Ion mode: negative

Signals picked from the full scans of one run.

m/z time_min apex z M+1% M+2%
135.896 9.83 8.3e0 - - -
126.882 9.83 4.1e0 - - -
118.933 9.84 9.1e0 - - -
101.944 9.85 8.1e0 - - -
459.219 9.86 2.6e1 - - -
460.229 9.86 1.1e1 - - -
555.237 9.87 7.1e0 - - -
152.904 9.87 4.1e0 - - -
146.937 9.88 2.0e1 - - -
190.928 9.88 9.1e0 - - -
522.261 9.88 7.1e0 - - -
137.008 9.89 2.3e1 - - -
368.978 9.90 2.3e1 - - -
188.854 9.90 4.8e0 - - -
183.017 9.91 1.1e1 - - -
157.863 9.91 1.0e1 - - -
103.923 9.92 2.0e1 - - -
130.887 9.92 3.0e0 - - -
144.927 9.93 1.7e1 - - -
639.118 9.93 7.1e0 - - -
127.873 9.94 1.8e1 - - -
112.985 9.94 8.1e0 - - -
134.993 9.94 9.1e0 - - -
134.896 9.95 2.3e1 - - -
725.384 9.95 1.2e1 - - -
153.872 9.95 7.1e0 - - -
137.009 9.96 2.2e1 - - -
135.905 9.96 1.2e1 - - -
123.906 9.96 8.0e0 - - -
136.886 9.96 7.4e0 - - -
146.940 9.97 1.8e1 - - -
197.864 9.97 7.1e0 - - -
532.297 9.98 2.3e1 - - -
170.834 9.98 1.3e1 - - -
162.977 9.98 1.0e1 - - -
122.899 9.98 9.1e0 - - -
173.871 9.99 1.7e1 - - -
160.849 9.99 1.3e1 - - -
144.921 10.00 1.4e1 - - -
521.251 10.02 1.6e1 - - -
